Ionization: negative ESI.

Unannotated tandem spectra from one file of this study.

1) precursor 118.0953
118.0954[100%]|100.9256[22%]|64.8930[5%]|64.0691[5%]|62.9990[5%]

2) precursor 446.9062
242.9432[17%]|174.9564[100%]|146.9613[32%]|104.9537[5%]

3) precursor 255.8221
219.8452[100%]

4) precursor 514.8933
242.9436[31%]|174.9563[100%]|146.9614[31%]|104.9538[13%]|68.9817[41%]|
68.9285[16%]

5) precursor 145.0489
145.0489[100%]|103.0713[2%]|94.4808[2%]|94.1376[2%]|89.3846[2%]|
87.9251[3%]|86.4824[2%]|71.6925[2%]|62.6924[2%]|51.2459[2%]

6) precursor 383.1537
383.1536[56%]|96.9600[100%]

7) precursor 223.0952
223.0952[100%]|197.1153[2%]|195.0999[26%]|155.1074[26%]|53.0557[1%]

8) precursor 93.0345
93.0342[100%]|84.3552[10%]|69.9214[46%]

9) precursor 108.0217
108.0219[100%]|84.3666[17%]|67.0295[25%]|51.1673[14%]

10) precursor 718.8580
270.7982[8%]|268.8007[16%]|210.8424[17%]|208.8454[6%]|152.8837[7%]|
150.8864[6%]|112.9858[6%]|104.9537[7%]|102.9568[33%]|96.9219[6%]|
94.9252[75%]|92.9281[100%]|68.9311[47%]

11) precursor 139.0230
139.0232[100%]|109.0249[72%]|108.0218[5%]

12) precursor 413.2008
413.2002[71%]|96.9600[100%]

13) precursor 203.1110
203.1114[100%]|192.9290[34%]|187.0786[20%]|185.1174[13%]|174.9179[27%]|
94.1198[15%]|91.0219[16%]

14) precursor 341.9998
327.2409[11%]|314.0070[16%]|302.7119[11%]|295.9927[100%]|269.0065[89%]|
252.0032[40%]|250.9946[23%]|238.0801[11%]|208.9131[33%]|202.8863[16%]|
200.9072[40%]|198.8940[10%]|184.8756[16%]|182.8967[90%]|85.9143[10%]

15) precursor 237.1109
237.1106[100%]|209.1160[11%]|169.1235[13%]|125.9482[6%]

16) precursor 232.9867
112.9859[56%]|97.0119[100%]

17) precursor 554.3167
554.3154[100%]|537.8480[6%]|227.8483[6%]|120.8379[5%]|106.9801[5%]|
85.9106[5%]|78.0876[6%]

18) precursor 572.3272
572.3268[100%]|551.5787[2%]|469.5431[2%]|426.9029[2%]|309.3012[2%]|
244.3087[2%]|152.0019[18%]|124.0068[32%]|106.9812[3%]|76.9996[2%]|
69.9471[4%]|66.0751[3%]|65.9581[2%]|56.9294[2%]|54.0706[3%]

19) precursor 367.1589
367.1589[54%]|96.9600[100%]

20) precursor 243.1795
243.1805[100%]|226.1531[47%]|183.9364[7%]|182.1633[39%]

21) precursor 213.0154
213.0155[45%]|197.9918[100%]|69.5234[24%]

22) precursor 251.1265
251.1264[100%]|223.1313[18%]|203.1048[3%]|183.1392[18%]|122.8560[1%]|
54.9524[1%]

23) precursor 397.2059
397.2055[71%]|96.9600[100%]

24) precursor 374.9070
328.1290[11%]|153.4413[11%]|122.3691[10%]|97.2167[12%]|97.2103[5%]|
83.5231[4%]|82.2033[5%]|80.6514[5%]|78.6923[11%]|69.4654[100%]|
69.1247[51%]|62.7619[11%]|55.2226[4%]

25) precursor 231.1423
231.1414[100%]|215.1118[17%]|187.9415[17%]|186.9337[17%]|175.9424[12%]|
157.9317[11%]|142.9441[13%]|129.9354[13%]|99.9252[13%]|91.0216[14%]|
84.9382[18%]|77.9762[10%]

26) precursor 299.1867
257.3781[85%]|89.8336[83%]|73.7946[88%]|71.6983[100%]|60.2569[91%]|
57.3195[85%]

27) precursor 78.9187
78.9187[100%]|70.1673[19%]|61.8655[3%]

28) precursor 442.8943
372.0613[6%]|335.1009[6%]|217.0176[5%]|204.2175[5%]|200.7936[5%]|
123.9937[6%]|107.0440[15%]|92.9275[100%]|86.9631[18%]

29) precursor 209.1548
172.6043[8%]|168.7932[8%]|120.4603[10%]|105.2611[9%]|97.2101[15%]|
69.1759[100%]|59.2689[8%]

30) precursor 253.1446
245.2856[8%]|210.1577[100%]|94.0458[9%]|69.9536[38%]

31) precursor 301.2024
301.2019[87%]|248.1666[6%]|241.1808[100%]|239.2026[50%]|166.1136[7%]|
160.9106[7%]|149.9846[6%]|83.0496[8%]|81.1135[7%]|69.9356[42%]|
59.0132[47%]

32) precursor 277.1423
277.1422[100%]|270.8673[5%]|249.9639[5%]|223.1306[9%]|209.1552[6%]|
58.0823[5%]

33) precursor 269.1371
251.1642[63%]|235.7398[12%]|227.1658[19%]|225.1853[21%]|212.9545[12%]|
207.1756[19%]|201.1493[87%]|127.0519[12%]|59.0133[100%]

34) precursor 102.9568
94.2581[5%]|88.5576[4%]|71.0802[15%]|69.1330[100%]|65.2505[5%]|
54.1548[5%]|51.5015[4%]

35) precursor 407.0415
383.2462[4%]|343.0273[6%]|342.0291[6%]|325.0188[14%]|324.0208[31%]|
245.7838[4%]|182.8022[4%]|108.0133[4%]|98.9730[7%]|96.9763[100%]|
94.9805[21%]|91.8579[4%]|76.9696[4%]|69.9386[22%]|69.8772[23%]|
69.0491[50%]|62.9102[4%]|50.9578[4%]

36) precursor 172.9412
131.0825[100%]

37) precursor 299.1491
299.1505[100%]|224.8661[2%]|186.0139[2%]|185.0064[22%]|184.0162[3%]|
183.0116[3%]|72.0068[2%]|70.0441[14%]|59.0134[21%]

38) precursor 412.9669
409.9116[4%]|368.9802[9%]|218.9863[27%]|168.9894[100%]|118.9928[6%]

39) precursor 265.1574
223.1702[4%]|96.9601[100%]|95.0500[4%]|78.9589[84%]

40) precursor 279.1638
279.1643[100%]|96.9601[96%]

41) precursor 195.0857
195.0860[100%]|180.0624[4%]|104.9290[1%]|103.9203[1%]|61.9880[2%]

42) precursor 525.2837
416.4237[19%]|311.1690[82%]|306.3308[20%]|240.9467[19%]|233.1321[24%]|
142.8229[21%]|102.9487[29%]|76.0687[19%]|69.8830[100%]|64.9717[20%]

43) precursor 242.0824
242.0827[100%]|227.0590[16%]|213.9179[2%]|197.0604[1%]|151.0279[17%]|
121.0296[2%]|103.9203[7%]|69.9301[4%]|59.0132[1%]

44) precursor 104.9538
87.8977[47%]|74.2150[35%]|72.0926[39%]|70.8242[28%]|70.1611[100%]|
69.9184[69%]|69.8097[27%]|69.6530[43%]|63.8286[34%]|54.8798[26%]

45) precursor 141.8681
141.8681[100%]|95.1189[5%]|72.3208[6%]

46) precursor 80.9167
80.9167[100%]

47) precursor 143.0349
121.8267[22%]|116.0500[25%]|100.5071[20%]|94.6848[19%]|70.4241[100%]

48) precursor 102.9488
87.9253[65%]|69.9497[4%]|69.9437[4%]|69.8878[7%]|58.9584[100%]

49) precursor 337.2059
337.2088[98%]|190.9288[24%]|146.9389[91%]|102.9490[100%]|96.9602[64%]|
58.9585[10%]

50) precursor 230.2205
230.2209[100%]|202.8879[2%]|199.9682[1%]|187.9419[10%]|186.9350[9%]|
185.8855[2%]|184.8765[6%]|181.8984[15%]|175.9420[11%]|157.9314[3%]|
143.9523[2%]|142.9445[6%]|132.8679[2%]|129.9365[8%]|116.9289[3%]|
109.0790[2%]|104.0341[1%]|100.9338[3%]|99.9258[3%]|98.9546[2%]|
97.9467[2%]|87.0042[2%]|84.9387[3%]|83.9312[2%]|69.9425[8%]|
69.9215[10%]|55.0043[1%]

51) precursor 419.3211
414.4334[6%]|403.1846[6%]|374.9673[6%]|255.2340[100%]|230.2206[51%]|
69.0756[83%]|53.0800[6%]
